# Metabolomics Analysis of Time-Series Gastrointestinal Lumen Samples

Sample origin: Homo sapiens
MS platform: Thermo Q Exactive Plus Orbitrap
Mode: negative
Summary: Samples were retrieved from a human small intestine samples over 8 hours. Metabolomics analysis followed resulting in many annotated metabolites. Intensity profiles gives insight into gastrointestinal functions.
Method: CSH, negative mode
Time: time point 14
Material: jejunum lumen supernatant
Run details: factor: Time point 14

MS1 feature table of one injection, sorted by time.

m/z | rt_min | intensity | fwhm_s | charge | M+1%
135.0343 | 3.27 | 2.3e5 | 4 | - | -
470.2667 | 3.27 | 1.2e5 | 2 | - | -
389.2893 | 3.27 | 1.0e5 | 13 | - | -
335.0762 | 3.27 | 2.2e5 | 3 | - | -
416.3087 | 3.27 | 2.2e5 | 10 | - | -
156.9958 | 3.27 | 1.4e5 | 5 | - | -
212.9265 | 3.28 | 3.2e5 | 4 | - | -
211.2255 | 3.28 | 2.8e5 | 4 | - | -
393.2922 | 3.28 | 2.7e5 | 4 | - | -
212.0516 | 3.28 | 2.3e5 | 4 | - | -
467.2674 | 3.28 | 2.2e5 | 3 | - | -
118.0281 | 3.28 | 1.9e5 | 3 | - | -
212.1337 | 3.29 | 9.7e5 | 3 | - | -
494.3291 | 3.29 | 7.2e5 | 3 | 1 | 34
409.2565 | 3.29 | 7.0e5 | 3 | - | -
355.2841 | 3.29 | 6.0e5 | 2 | - | -
345.2553 | 3.29 | 6.0e5 | 3 | - | -
378.2721 | 3.29 | 4.5e5 | 5 | - | -
419.3179 | 3.29 | 2.5e5 | 4 | - | -
212.0209 | 3.30 | 8.1e5 | 4 | - | -
473.2844 | 3.30 | 7.9e5 | 3 | 1 | 32
491.3574 | 3.30 | 5.9e5 | 4 | - | -
755.6392 | 3.30 | 5.1e5 | 2 | 1 | 46
713.5932 | 3.30 | 4.7e5 | 2 | - | -
459.2688 | 3.30 | 4.4e5 | 3 | - | -
393.2609 | 3.30 | 3.3e5 | 2 | - | -
447.3134 | 3.30 | 2.6e5 | 2 | - | -
172.9604 | 3.30 | 1.0e5 | 5 | - | -
443.3359 | 3.30 | 1.0e6 | 3 | 1 | 23
419.2919 | 3.30 | 6.5e5 | 2 | - | -
667.5867 | 3.30 | 5.5e5 | 2 | 1 | 44
370.2427 | 3.30 | 2.4e5 | 15 | - | -
445.3525 | 3.30 | 2.1e5 | 4 | - | -
710.5345 | 3.31 | 4.7e5 | 2 | 1 | 33
429.3207 | 3.31 | 2.2e5 | 2 | - | -
482.3315 | 3.31 | 2.0e5 | 6 | - | -
159.9740 | 3.31 | 1.9e5 | 3 | - | -
712.5498 | 3.31 | 1.8e5 | 2 | - | -
202.9858 | 3.32 | 2.5e5 | 2 | - | -
483.3263 | 3.32 | 1.6e5 | 10 | - | -
214.0646 | 3.32 | 1.5e5 | 5 | - | -
760.5170 | 3.33 | 9.3e5 | 2 | 1 | 46
242.9843 | 3.33 | 9.9e4 | 7 | - | -
126.9996 | 3.35 | 5.9e5 | 8 | - | -
142.0395 | 3.35 | 1.1e5 | 3 | - | -
210.9302 | 3.35 | 5.0e5 | 26 | - | -
292.9447 | 3.35 | 1.6e5 | 9 | - | -
736.4905 | 3.36 | 9.7e5 | 3 | 1 | 35
409.2433 | 3.36 | 1.5e5 | 17 | - | -
212.1329 | 3.37 | 1.1e6 | 3 | 1 | 11
212.0196 | 3.37 | 1.1e6 | 2 | - | -
419.2922 | 3.37 | 7.0e5 | 2 | 1 | 29
429.3208 | 3.37 | 2.5e5 | 2 | - | -
447.2169 | 3.37 | 1.4e5 | 7 | - | -
336.9086 | 3.37 | 1.3e5 | 5 | - | -
648.3693 | 3.37 | 1.1e5 | 4 | - | -
297.2788 | 3.38 | 2.1e5 | 4 | - | -
209.9332 | 3.38 | 1.3e5 | 4 | - | -
358.9447 | 3.38 | 1.2e5 | 4 | - | -
201.0240 | 3.38 | 1.1e5 | 7 | - | -
710.5346 | 3.38 | 8.8e5 | 3 | 1 | 41
212.0517 | 3.38 | 2.5e5 | 7 | - | -
212.0996 | 3.38 | 2.1e5 | 6 | - | -
171.1375 | 3.38 | 1.5e5 | 7 | - | -
760.5169 | 3.39 | 3.2e5 | 3 | - | -
445.2199 | 3.40 | 3.2e5 | 24 | 1 | 45
262.0200 | 3.40 | 2.0e5 | 25 | - | -
335.2947 | 3.41 | 1.3e5 | 2 | - | -
470.2666 | 3.41 | 1.2e5 | 6 | - | -
173.9560 | 3.41 | 2.9e5 | 108 | - | -
496.8883 | 3.41 | 1.0e5 | 6 | - | -
404.8957 | 3.42 | 1.0e5 | 8 | - | -
214.0647 | 3.42 | 1.0e5 | 3 | - | -
137.0259 | 3.43 | 2.5e5 | 10 | - | -
299.0050 | 3.43 | 1.7e5 | 18 | - | -
199.1691 | 3.43 | 1.3e5 | 2 | - | -
383.3517 | 3.44 | 3.7e5 | 5 | 1 | 29
116.9269 | 3.44 | 1.3e5 | 4 | - | -
215.0809 | 3.45 | 1.1e5 | 8 | - | -
212.0958 | 3.46 | 2.6e5 | 22 | - | -
211.2253 | 3.46 | 2.2e5 | 3 | - | -
116.9708 | 3.46 | 1.6e5 | 15 | - | -
736.5170 | 3.46 | 1.7e5 | 2 | - | -
545.3599 | 3.46 | 1.6e5 | 3 | 1 | 26
311.2946 | 3.46 | 1.5e5 | 3 | - | -
212.0480 | 3.46 | 1.5e5 | 7 | - | -
344.9292 | 3.46 | 1.2e5 | 3 | - | -
569.4040 | 3.47 | 4.7e5 | 3 | 1 | 30
414.8857 | 3.47 | 1.4e5 | 14 | - | -
555.3882 | 3.48 | 1.2e5 | 2 | - | -
379.2814 | 3.49 | 3.9e5 | 3 | - | -
395.2615 | 3.49 | 2.4e5 | 2 | - | -
393.2673 | 3.49 | 2.2e5 | 2 | - | -
418.9114 | 3.49 | 1.4e5 | 13 | - | -
450.3127 | 3.49 | 1.4e5 | 3 | - | -
507.3742 | 3.49 | 1.2e5 | 4 | - | -
381.3360 | 3.49 | 5.3e5 | 3 | 1 | 20
419.3181 | 3.49 | 3.3e5 | 28 | - | -
344.1341 | 3.49 | 1.1e5 | 4 | - | -
373.0088 | 3.49 | 1.0e5 | 3 | - | -
492.3604 | 3.50 | 1.6e5 | 3 | - | -
126.9996 | 3.51 | 6.6e5 | 20 | - | -
469.2641 | 3.51 | 3.3e5 | 28 | - | -
314.9266 | 3.51 | 2.5e5 | 28 | - | -
374.8930 | 3.51 | 1.4e5 | 9 | - | -
269.2478 | 3.51 | 1.1e5 | 2 | - | -
381.0078 | 3.51 | 1.1e5 | 5 | - | -
336.9629 | 3.53 | 1.3e5 | 5 | - | -
736.5175 | 3.54 | 3.6e5 | 3 | 1 | 52
686.5350 | 3.54 | 1.2e5 | 3 | - | -
114.9346 | 3.54 | 1.0e5 | 9 | - | -
215.0811 | 3.54 | 9.8e4 | 3 | - | -
694.4646 | 3.55 | 3.4e5 | 3 | 1 | 46
287.9104 | 3.55 | 1.3e5 | 4 | - | -
407.2921 | 3.56 | 2.2e5 | 2 | - | -
409.2894 | 3.56 | 1.2e5 | 3 | - | -
431.3360 | 3.56 | 5.8e5 | 2 | 1 | 32
212.0215 | 3.56 | 4.3e5 | 3 | - | -
234.9196 | 3.56 | 3.5e5 | 25 | - | -
323.2943 | 3.56 | 3.2e5 | 2 | - | -
212.9262 | 3.56 | 3.2e5 | 7 | - | -
137.0258 | 3.56 | 2.6e5 | 4 | - | -
394.2617 | 3.56 | 1.6e5 | 8 | - | -
220.0189 | 3.56 | 1.5e5 | 11 | - | -
434.3370 | 3.56 | 1.0e5 | 3 | - | -
712.5501 | 3.57 | 1.1e6 | 3 | 1 | 62
397.3307 | 3.57 | 2.7e5 | 2 | - | -
268.9002 | 3.57 | 1.5e5 | 9 | - | -
447.2169 | 3.57 | 1.5e5 | 6 | - | -
334.1053 | 3.57 | 1.1e5 | 4 | - | -
820.5095 | 3.58 | 5.1e5 | 2 | 1 | 35
492.3606 | 3.58 | 1.8e5 | 4 | - | -
184.6265 | 3.58 | 1.4e5 | 2 | - | -
437.3618 | 3.58 | 1.3e5 | 2 | - | -
606.3224 | 3.58 | 1.1e5 | 4 | - | -
213.1357 | 3.59 | 1.6e5 | 7 | - | -
143.0196 | 3.59 | 1.0e5 | 10 | - | -
157.0854 | 3.59 | 1.2e5 | 6 | - | -
712.4906 | 3.60 | 3.8e5 | 3 | 1 | 38
297.9965 | 3.61 | 1.4e5 | 12 | - | -
175.9517 | 3.61 | 1.0e5 | 11 | - | -
212.1274 | 3.61 | 1.1e6 | 3 | - | -
686.5343 | 3.61 | 2.9e5 | 2 | 1 | 53
116.0237 | 3.61 | 1.0e5 | 6 | - | -
265.1468 | 3.61 | 9.9e4 | 5 | - | -
292.8903 | 3.62 | 2.8e5 | 26 | - | -
139.0054 | 3.63 | 4.5e5 | 7 | - | -
286.9108 | 3.64 | 6.4e5 | 24 | - | -
212.0516 | 3.64 | 2.1e5 | 17 | - | -
212.0480 | 3.64 | 1.5e5 | 5 | - | -
209.9333 | 3.64 | 1.4e5 | 4 | - | -
370.8675 | 3.64 | 1.2e5 | 3 | - | -
288.9076 | 3.64 | 3.3e5 | 25 | - | -
339.3256 | 3.65 | 4.7e5 | 3 | 1 | 27
212.0992 | 3.65 | 1.8e5 | 10 | - | -
226.0896 | 3.65 | 1.5e5 | 4 | - | -
142.9773 | 3.65 | 9.8e4 | 3 | - | -
227.2006 | 3.66 | 1.1e5 | 14 | - | -
655.4208 | 3.66 | 1.1e5 | 2 | - | -
812.5187 | 3.67 | 2.4e5 | 2 | 1 | 22
794.5532 | 3.67 | 2.3e5 | 2 | 1 | 66
619.4196 | 3.67 | 1.2e5 | 2 | - | -
573.4143 | 3.67 | 1.0e5 | 2 | - | -
148.1116 | 3.67 | 1.2e5 | 5 | - | -
633.4354 | 3.68 | 9.7e5 | 3 | 1 | 39
212.0132 | 3.68 | 5.5e5 | 3 | - | -
310.9010 | 3.68 | 2.4e5 | 24 | - | -
233.9229 | 3.68 | 2.0e5 | 27 | - | -
373.0090 | 3.69 | 1.0e5 | 9 | - | -
212.1340 | 3.70 | 6.1e5 | 2 | - | -
254.9599 | 3.70 | 2.4e5 | 28 | - | -
347.2945 | 3.70 | 2.1e5 | 3 | - | -
212.0481 | 3.70 | 1.6e5 | 6 | - | -
358.9448 | 3.70 | 1.2e5 | 3 | - | -
137.0259 | 3.71 | 2.1e5 | 7 | - | -
291.0066 | 3.71 | 1.1e5 | 3 | - | -
744.5229 | 3.72 | 2.9e5 | 3 | 1 | 65
414.8859 | 3.72 | 1.5e5 | 6 | - | -
197.0473 | 3.72 | 1.5e5 | 7 | - | -
474.8520 | 3.72 | 1.0e5 | 7 | - | -
482.3318 | 3.73 | 2.1e5 | 4 | - | -
370.2427 | 3.73 | 1.5e5 | 3 | - | -
358.9935 | 3.73 | 1.1e5 | 2 | - | -
491.3575 | 3.73 | 7.6e5 | 6 | 1 | 36
439.2819 | 3.73 | 4.0e5 | 4 | 1 | 27
336.3261 | 3.73 | 2.2e5 | 3 | - | -
116.9708 | 3.73 | 1.8e5 | 7 | - | -
344.1340 | 3.73 | 1.4e5 | 4 | - | -
382.9139 | 3.73 | 1.1e5 | 4 | - | -
404.8958 | 3.73 | 1.1e5 | 2 | - | -
372.3026 | 3.74 | 6.4e5 | 3 | - | -
374.2995 | 3.74 | 2.3e5 | 2 | - | -
459.3254 | 3.75 | 3.4e5 | 3 | 1 | 30
507.3737 | 3.75 | 1.8e5 | 4 | - | -
420.3210 | 3.75 | 1.6e5 | 1 | - | -
465.3250 | 3.75 | 1.3e5 | 2 | - | -
344.9292 | 3.75 | 1.3e5 | 2 | - | -
146.0231 | 3.75 | 1.0e5 | 2 | - | -
212.0925 | 3.75 | 3.8e5 | 10 | - | -
137.0258 | 3.75 | 2.8e5 | 4 | - | -
157.0854 | 3.75 | 1.3e5 | 6 | - | -
373.3102 | 3.76 | 4.2e5 | 4 | 1 | 26
543.2877 | 3.76 | 1.8e5 | 3 | - | -
316.1030 | 3.76 | 1.0e5 | 7 | - | -
715.6080 | 3.77 | 6.7e5 | 3 | 1 | 46
727.5811 | 3.77 | 5.8e5 | 2 | - | -
449.3108 | 3.77 | 5.3e5 | 6 | 1 | 47
293.1749 | 3.77 | 5.1e5 | 6 | - | -
395.2758 | 3.77 | 3.3e5 | 2 | - | -
349.2681 | 3.77 | 2.6e5 | 2 | - | -
469.2829 | 3.77 | 2.6e5 | 2 | - | -
685.6143 | 3.77 | 2.2e5 | 2 | - | -
557.3029 | 3.77 | 2.1e5 | 4 | - | -
118.0282 | 3.77 | 2.1e5 | 3 | - | -
610.4311 | 3.77 | 2.0e5 | 2 | - | -
434.3371 | 3.77 | 2.0e5 | 4 | - | -
451.2552 | 3.77 | 1.2e5 | 3 | - | -
475.2998 | 3.78 | 1.0e6 | 3 | 1 | 32
757.6545 | 3.78 | 1.0e6 | 3 | 1 | 61
496.3447 | 3.78 | 9.8e5 | 3 | 1 | 40
347.2710 | 3.78 | 7.9e5 | 3 | - | -
369.2525 | 3.78 | 7.1e5 | 3 | 1 | 28
449.3288 | 3.78 | 6.4e5 | 2 | 1 | 31
461.2846 | 3.78 | 4.6e5 | 3 | - | -
171.1012 | 3.78 | 3.4e5 | 8 | - | -
403.3052 | 3.78 | 2.5e5 | 5 | - | -
140.9998 | 3.79 | 8.3e5 | 21 | - | -
156.0109 | 3.79 | 7.8e5 | 48 | - | -
137.0259 | 3.80 | 2.5e5 | 1 | - | -
391.2730 | 3.80 | 1.1e5 | 6 | - | -
791.5300 | 3.81 | 5.3e5 | 3 | 1 | 57
139.0054 | 3.81 | 4.5e5 | 9 | - | -
246.9800 | 3.81 | 1.0e5 | 3 | - | -
445.3521 | 3.82 | 5.2e5 | 4 | 1 | 33
433.2976 | 3.83 | 1.2e5 | 2 | - | -
212.0133 | 3.83 | 8.4e5 | 7 | - | -
211.2259 | 3.83 | 2.6e5 | 5 | - | -
212.0999 | 3.83 | 1.8e5 | 3 | - | -
508.3477 | 3.83 | 1.3e5 | 8 | - | -
212.9263 | 3.84 | 3.0e5 | 9 | - | -
212.0508 | 3.84 | 2.5e5 | 8 | - | -
561.4145 | 3.84 | 1.3e5 | 4 | - | -
607.4200 | 3.85 | 3.4e5 | 3 | 1 | 43
624.4097 | 3.85 | 1.6e5 | 2 | - | -
212.0381 | 3.85 | 1.1e5 | 4 | - | -
115.9191 | 3.85 | 9.9e4 | 6 | - | -
797.5122 | 3.86 | 1.3e5 | 2 | - | -
409.2435 | 3.86 | 1.1e5 | 7 | - | -
114.9346 | 3.86 | 1.1e5 | 8 | - | -
175.9516 | 3.86 | 1.1e5 | 2 | - | -
232.9782 | 3.86 | 2.8e5 | 51 | - | -
143.1061 | 3.86 | 2.5e5 | 89 | - | -
212.0483 | 3.86 | 1.8e5 | 5 | - | -
403.3053 | 3.86 | 1.7e5 | 5 | - | -
557.4559 | 3.86 | 1.0e5 | 5 | - | -
208.9335 | 3.87 | 9.8e5 | 64 | - | -
286.9108 | 3.87 | 5.9e5 | 16 | - | -
176.9478 | 3.87 | 4.1e5 | 45 | - | -
156.9418 | 3.87 | 2.5e5 | 17 | - | -
166.0314 | 3.87 | 1.9e5 | 7 | - | -
344.1344 | 3.87 | 1.8e5 | 2 | - | -
298.1288 | 3.87 | 1.6e5 | 2 | - | -
822.5249 | 3.87 | 1.5e5 | 3 | - | -
209.9332 | 3.87 | 1.4e5 | 2 | - | -
394.2616 | 3.87 | 1.4e5 | 5 | - | -
465.3243 | 3.87 | 1.2e5 | 2 | - | -
648.3694 | 3.87 | 1.0e5 | 6 | - | -
196.0236 | 3.87 | 9.8e4 | 5 | - | -
210.9303 | 3.88 | 5.3e5 | 64 | - | -
215.0033 | 3.88 | 3.7e5 | 64 | - | -
137.0259 | 3.88 | 2.8e5 | 6 | - | -
378.2746 | 3.88 | 2.4e5 | 6 | - | -
364.8880 | 3.88 | 1.1e5 | 6 | - | -
212.0549 | 3.89 | 4.1e5 | 12 | - | -
507.3736 | 3.90 | 1.6e5 | 6 | - | -
778.5127 | 3.90 | 8.6e5 | 3 | 1 | 44
609.3907 | 3.90 | 6.2e5 | 3 | 1 | 40
633.4356 | 3.90 | 3.1e5 | 3 | - | -
292.9448 | 3.90 | 1.4e5 | 6 | - | -
174.9522 | 3.91 | 9.9e5 | 64 | - | -
447.2170 | 3.91 | 1.3e5 | 7 | - | -
292.8904 | 3.92 | 2.7e5 | 31 | - | -
213.0183 | 3.92 | 1.3e5 | 6 | - | -
199.1692 | 3.92 | 1.3e5 | 8 | - | -
116.9269 | 3.92 | 1.2e5 | 3 | - | -
486.8985 | 3.92 | 1.0e5 | 2 | - | -
140.9996 | 3.93 | 8.0e5 | 3 | 1 | 6
764.5489 | 3.93 | 1.2e5 | 2 | - | -
344.9292 | 3.93 | 1.1e5 | 3 | - | -
288.9076 | 3.94 | 3.5e5 | 15 | - | -
469.2642 | 3.94 | 2.3e5 | 38 | - | -
220.0189 | 3.94 | 1.8e5 | 4 | - | -
336.9085 | 3.94 | 1.3e5 | 5 | - | -
374.8932 | 3.95 | 1.3e5 | 8 | - | -
155.9454 | 3.95 | 2.2e5 | 36 | - | -
137.0259 | 3.95 | 2.0e5 | 2 | - | -
212.0958 | 3.96 | 2.4e5 | 23 | - | -
212.1332 | 3.97 | 1.0e6 | 2 | - | -
212.1265 | 3.97 | 6.9e5 | 3 | - | -
796.5232 | 3.97 | 1.3e5 | 2 | - | -
126.9996 | 3.98 | 8.0e5 | 16 | - | -
913.5812 | 3.98 | 4.8e5 | 3 | 1 | 52
116.9708 | 3.99 | 1.8e5 | 7 | - | -
915.5968 | 4.00 | 9.1e5 | 2 | 1 | 58
951.5734 | 4.00 | 8.7e5 | 2 | 1 | 63
137.0258 | 4.00 | 1.7e5 | 2 | - | -
212.0516 | 4.01 | 2.3e5 | 27 | - | -
720.5226 | 4.01 | 1.2e5 | 2 | - | -
212.1276 | 4.01 | 9.8e5 | 2 | - | -
623.4510 | 4.02 | 1.9e5 | 3 | - | -
212.1002 | 4.02 | 1.8e5 | 3 | - | -
745.5010 | 4.02 | 5.0e5 | 5 | 1 | 47
599.4068 | 4.02 | 4.6e5 | 3 | 1 | 38
314.9266 | 4.02 | 2.8e5 | 38 | - | -
366.9921 | 4.02 | 1.0e5 | 4 | - | -
212.1340 | 4.03 | 6.2e5 | 3 | - | -
508.3474 | 4.04 | 1.3e5 | 4 | - | -
442.3966 | 4.04 | 1.2e5 | 3 | - | -
771.5173 | 4.04 | 1.0e5 | 2 | - | -
284.9894 | 4.05 | 1.3e5 | 6 | - | -
575.4298 | 4.05 | 4.0e5 | 3 | 1 | 35
638.4258 | 4.05 | 3.8e5 | 3 | 1 | 38
378.2745 | 4.05 | 2.2e5 | 4 | - | -
492.3603 | 4.05 | 1.7e5 | 3 | - | -
394.2615 | 4.05 | 1.7e5 | 3 | - | -
212.0143 | 4.06 | 1.0e6 | 4 | - | -
767.5300 | 4.06 | 4.1e5 | 3 | 1 | 49
386.3415 | 4.06 | 2.0e5 | 2 | - | -
299.0051 | 4.06 | 1.9e5 | 3 | - | -
445.3521 | 4.06 | 1.3e5 | 5 | - | -
649.4300 | 4.07 | 1.2e5 | 3 | - | -
450.3136 | 4.07 | 1.2e5 | 4 | - | -
215.0810 | 4.07 | 1.1e5 | 4 | - | -
300.9110 | 4.07 | 1.0e5 | 10 | - | -
137.0258 | 4.08 | 1.7e5 | 3 | - | -
213.1323 | 4.08 | 1.6e5 | 21 | - | -
407.3129 | 4.09 | 3.8e5 | 3 | 1 | 17
421.2975 | 4.09 | 3.6e5 | 3 | - | -
135.0343 | 4.09 | 2.6e5 | 21 | - | -
423.2932 | 4.09 | 2.3e5 | 3 | - | -
690.5058 | 4.10 | 4.5e5 | 3 | 1 | 39
793.5453 | 4.12 | 1.8e5 | 3 | - | -
404.8955 | 4.12 | 1.4e5 | 3 | - | -
212.0145 | 4.13 | 1.0e6 | 3 | - | -
351.3257 | 4.13 | 1.7e5 | 2 | - | -
137.0259 | 4.13 | 1.5e5 | 5 | - | -
768.5333 | 4.13 | 1.3e5 | 2 | - | -
425.3625 | 4.13 | 1.2e5 | 2 | - | -
116.9708 | 4.14 | 1.7e5 | 12 | - | -
287.9103 | 4.14 | 1.1e5 | 5 | - | -
135.0342 | 4.15 | 2.3e5 | 3 | - | -
116.9269 | 4.16 | 1.6e5 | 2 | - | -
446.2220 | 4.16 | 1.1e5 | 2 | - | -
212.0201 | 4.17 | 9.2e5 | 3 | - | -
118.0282 | 4.17 | 1.7e5 | 4 | - | -
268.9004 | 4.17 | 1.3e5 | 6 | - | -
381.0078 | 4.17 | 9.9e4 | 4 | - | -
305.0222 | 4.17 | 1.8e5 | 5 | - | -
414.8859 | 4.17 | 1.5e5 | 6 | - | -
743.5412 | 4.18 | 3.0e5 | 3 | 1 | 14
276.9419 | 4.18 | 1.2e5 | 5 | - | -
201.0241 | 4.18 | 9.8e4 | 37 | - | -
297.9964 | 4.18 | 1.7e5 | 6 | - | -
234.9196 | 4.20 | 3.1e5 | 65 | - | -
142.9773 | 4.21 | 9.9e4 | 4 | - | -
828.5604 | 4.22 | 5.5e5 | 4 | 1 | 43
291.0065 | 4.22 | 1.6e5 | 13 | - | -
381.0084 | 4.22 | 1.0e5 | 1 | - | -
137.0259 | 4.23 | 1.5e5 | 4 | - | -
175.9517 | 4.23 | 1.1e5 | 2 | - | -
435.3465 | 4.23 | 1.2e5 | 3 | - | -
421.3309 | 4.24 | 1.4e5 | 2 | - | -
413.2992 | 4.24 | 1.3e5 | 2 | - | -
215.0812 | 4.24 | 1.1e5 | 2 | - | -
637.4665 | 4.25 | 7.9e5 | 3 | 1 | 46
742.5378 | 4.25 | 6.5e5 | 7 | - | -
411.3020 | 4.25 | 4.5e5 | 3 | - | -
623.4517 | 4.25 | 1.5e5 | 3 | - | -
404.8957 | 4.25 | 1.0e5 | 9 | - | -
213.1354 | 4.26 | 1.5e5 | 17 | - | -
212.1345 | 4.26 | 4.8e5 | 3 | - | -
212.9264 | 4.26 | 3.1e5 | 4 | - | -
135.0341 | 4.26 | 2.5e5 | 8 | - | -
211.2259 | 4.26 | 2.4e5 | 3 | - | -
142.0187 | 4.28 | 3.5e5 | 39 | - | -
401.3409 | 4.28 | 1.2e5 | 3 | - | -
366.9924 | 4.29 | 1.3e5 | 4 | - | -
316.1030 | 4.30 | 1.4e5 | 4 | - | -
486.8986 | 4.30 | 1.0e5 | 11 | - | -
481.3289 | 4.31 | 1.0e6 | 6 | 1 | 30
126.9997 | 4.31 | 9.1e5 | 30 | - | -
199.1692 | 4.31 | 6.3e5 | 4 | 1 | 9
721.5009 | 4.31 | 2.9e5 | 3 | - | -
393.2835 | 4.31 | 2.5e5 | 12 | - | -
298.1289 | 4.31 | 2.0e5 | 4 | - | -
409.3099 | 4.31 | 1.7e5 | 2 | - | -
156.9958 | 4.31 | 1.2e5 | 4 | - | -
226.0534 | 4.31 | 1.0e5 | 9 | - | -
139.0054 | 4.31 | 6.1e5 | 4 | - | -
559.4003 | 4.31 | 4.0e5 | 3 | 1 | 31
